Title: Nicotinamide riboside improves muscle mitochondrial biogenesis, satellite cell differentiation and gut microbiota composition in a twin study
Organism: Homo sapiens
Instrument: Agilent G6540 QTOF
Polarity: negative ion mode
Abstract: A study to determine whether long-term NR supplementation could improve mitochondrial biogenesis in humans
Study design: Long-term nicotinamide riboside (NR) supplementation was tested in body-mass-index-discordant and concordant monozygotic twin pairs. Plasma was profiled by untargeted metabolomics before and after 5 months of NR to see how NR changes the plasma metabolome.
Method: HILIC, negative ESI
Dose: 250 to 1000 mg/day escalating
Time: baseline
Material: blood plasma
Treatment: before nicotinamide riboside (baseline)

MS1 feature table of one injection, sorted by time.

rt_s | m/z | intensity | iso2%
175 | 360.992 | 1.1e3 | -
175 | 236.981 | 1.1e3 | -
176 | 502.996 | 1.5e3 | -
176 | 620.996 | 1.3e3 | -
176 | 230.988 | 1.2e3 | -
176 | 574.996 | 1.2e3 | -
176 | 711.001 | 1.1e3 | -
176 | 699.006 | 1.1e3 | -
177 | 446.991 | 1.5e3 | -
177 | 336.991 | 1.3e3 | -
177 | 606.999 | 1.3e3 | -
177 | 702.999 | 1.1e3 | -
177 | 752.998 | 1.0e3 | -
177 | 616.997 | 1.4e3 | -
177 | 658.997 | 1.4e3 | -
177 | 777.002 | 1.2e3 | -
177 | 476.993 | 1.2e3 | -
178 | 494.994 | 1.4e3 | -
178 | 480.993 | 1.4e3 | -
178 | 430.997 | 1.3e3 | -
178 | 262.993 | 1.3e3 | -
178 | 524.989 | 1.2e3 | -
178 | 420.995 | 1.5e3 | -
178 | 614.992 | 1.3e3 | -
178 | 430.992 | 1.2e3 | -
178 | 734.995 | 1.2e3 | -
178 | 624.997 | 1.2e3 | -
178 | 528.263 | 1.2e3 | -
178 | 791.004 | 1.1e3 | -
178 | 847.004 | 1.1e3 | -
179 | 384.995 | 1.4e3 | -
179 | 306.996 | 1.4e3 | -
179 | 364.993 | 1.2e3 | -
179 | 765.000 | 1.2e3 | -
179 | 240.989 | 1.1e3 | -
179 | 854.999 | 1.0e3 | -
180 | 318.987 | 1.6e3 | -
180 | 406.997 | 1.4e3 | -
180 | 698.997 | 1.3e3 | -
180 | 684.994 | 1.3e3 | -
180 | 807.009 | 1.3e3 | -
180 | 510.997 | 1.2e3 | -
180 | 556.996 | 1.2e3 | -
180 | 290.997 | 1.1e3 | -
180 | 644.992 | 1.0e3 | -
180 | 294.985 | 1.8e3 | -
180 | 372.995 | 1.5e3 | -
180 | 382.992 | 1.4e3 | -
180 | 312.988 | 1.1e3 | -
180 | 813.001 | 1.1e3 | -
180 | 804.994 | 1.1e3 | -
181 | 412.987 | 1.5e3 | -
181 | 368.986 | 1.5e3 | -
181 | 250.995 | 1.3e3 | -
181 | 212.994 | 1.2e3 | -
181 | 647.001 | 1.2e3 | -
181 | 763.003 | 1.1e3 | -
181 | 558.998 | 1.1e3 | -
181 | 761.003 | 1.1e3 | -
182 | 404.995 | 1.4e3 | -
182 | 418.990 | 1.3e3 | -
182 | 272.995 | 1.2e3 | -
182 | 862.999 | 1.2e3 | -
182 | 252.991 | 1.1e3 | -
182 | 458.991 | 1.4e3 | -
182 | 378.995 | 1.3e3 | -
182 | 668.998 | 1.2e3 | -
182 | 768.999 | 1.2e3 | -
183 | 226.994 | 1.7e3 | -
183 | 354.994 | 1.7e3 | -
183 | 334.992 | 1.5e3 | -
183 | 544.995 | 1.5e3 | -
183 | 119.036 | 1.3e3 | -
183 | 614.999 | 1.3e3 | -
183 | 444.992 | 1.3e3 | -
183 | 274.994 | 1.3e3 | -
183 | 362.988 | 1.3e3 | -
183 | 316.993 | 1.2e3 | -
183 | 663.005 | 1.0e3 | -
183 | 456.994 | 1.8e3 | -
183 | 386.994 | 1.4e3 | -
183 | 572.996 | 1.3e3 | -
183 | 180.989 | 1.3e3 | -
183 | 569.001 | 1.2e3 | -
183 | 538.998 | 1.1e3 | -
183 | 330.993 | 1.1e3 | -
183 | 619.002 | 1.1e3 | -
184 | 604.998 | 1.5e3 | -
184 | 629.001 | 1.3e3 | -
184 | 650.999 | 1.3e3 | -
184 | 410.993 | 1.3e3 | -
184 | 675.001 | 1.2e3 | -
184 | 496.998 | 1.2e3 | -
184 | 1031.009 | 1.0e3 | -
185 | 488.993 | 1.7e3 | -
185 | 344.986 | 1.7e3 | -
185 | 394.984 | 1.3e3 | -
185 | 528.997 | 1.3e3 | -
185 | 560.996 | 1.3e3 | -
185 | 556.990 | 1.1e3 | -
185 | 729.003 | 1.0e3 | -
185 | 787.007 | 1.0e3 | -
185 | 546.991 | 1.4e3 | -
185 | 526.993 | 1.4e3 | -
185 | 486.994 | 1.3e3 | -
185 | 696.997 | 1.2e3 | -
185 | 530.999 | 1.2e3 | -
185 | 553.001 | 1.2e3 | -
185 | 679.001 | 1.2e3 | -
185 | 537.004 | 1.1e3 | -
185 | 462.992 | 1.1e3 | -
185 | 757.000 | 1.1e3 | -
186 | 368.990 | 1.7e3 | -
186 | 406.993 | 1.5e3 | -
186 | 747.001 | 1.2e3 | -
186 | 636.995 | 1.1e3 | -
186 | 895.005 | 1.0e3 | -
186 | 504.996 | 1.6e3 | -
186 | 354.988 | 1.4e3 | -
186 | 388.991 | 1.4e3 | -
186 | 664.995 | 1.4e3 | -
186 | 506.988 | 1.3e3 | -
186 | 446.996 | 1.2e3 | -
186 | 646.997 | 1.1e3 | -
186 | 628.994 | 1.1e3 | -
187 | 518.994 | 1.5e3 | -
187 | 470.995 | 1.4e3 | -
187 | 706.992 | 1.1e3 | -
188 | 314.991 | 1.6e3 | -
188 | 394.993 | 1.3e3 | -
188 | 540.988 | 1.1e3 | -
188 | 286.989 | 1.0e3 | -
190 | 382.843 | 1.5e3 | -
191 | 1222.455 | 1.7e3 | 34
191 | 1306.415 | 1.4e3 | -
191 | 1136.495 | 1.4e3 | -
191 | 1390.382 | 1.2e3 | -
191 | 1474.342 | 1.1e3 | 61
192 | 466.803 | 1.5e3 | -
192 | 1220.454 | 1.1e3 | -
196 | 473.001 | 1.5e3 | -
196 | 356.989 | 1.4e3 | -
196 | 380.995 | 1.4e3 | -
196 | 307.000 | 1.3e3 | -
196 | 308.998 | 1.3e3 | -
196 | 294.988 | 1.2e3 | -
196 | 599.001 | 1.1e3 | -
196 | 639.000 | 1.0e3 | -
196 | 546.994 | 1.0e3 | -
196 | 1006.075 | 1.7e3 | -
196 | 1002.082 | 1.7e3 | -
196 | 368.990 | 1.3e3 | -
196 | 704.356 | 1.3e3 | -
196 | 502.997 | 1.2e3 | -
196 | 458.992 | 1.1e3 | -
196 | 366.991 | 1.1e3 | -
196 | 284.996 | 1.1e3 | -
196 | 1000.076 | 1.0e3 | -
197 | 558.489 | 1.5e3 | -
197 | 1008.076 | 1.4e3 | -
197 | 370.997 | 1.1e3 | -
197 | 782.285 | 1.1e3 | -
197 | 336.692 | 1.0e3 | -
198 | 184.831 | 1.2e3 | -
199 | 482.559 | 1.4e3 | -
202 | 632.420 | 1.4e3 | -
202 | 748.999 | 1.3e3 | -
202 | 210.931 | 1.2e3 | -
202 | 260.761 | 1.6e3 | -
202 | 556.491 | 1.5e3 | -
202 | 596.999 | 1.5e3 | -
202 | 283.082 | 1.5e3 | -
202 | 348.996 | 1.5e3 | -
202 | 442.995 | 1.4e3 | -
202 | 256.767 | 1.4e3 | -
202 | 626.997 | 1.3e3 | -
202 | 665.005 | 1.3e3 | -
202 | 330.699 | 1.3e3 | -
202 | 380.989 | 1.3e3 | -
202 | 254.990 | 1.1e3 | -
202 | 660.996 | 1.1e3 | -
202 | 270.986 | 1.0e3 | -
203 | 462.997 | 1.6e3 | -
203 | 629.002 | 1.6e3 | -
203 | 544.997 | 1.6e3 | -
203 | 552.996 | 1.5e3 | -
203 | 606.997 | 1.5e3 | -
203 | 250.993 | 1.4e3 | -
203 | 252.993 | 1.4e3 | -
203 | 729.002 | 1.4e3 | -
203 | 578.999 | 1.4e3 | -
203 | 561.000 | 1.3e3 | -
203 | 652.996 | 1.3e3 | -
203 | 624.998 | 1.3e3 | -
203 | 226.995 | 1.3e3 | -
203 | 674.998 | 1.3e3 | -
203 | 767.000 | 1.3e3 | -
203 | 706.353 | 1.3e3 | -
203 | 620.995 | 1.2e3 | -
203 | 837.002 | 1.2e3 | -
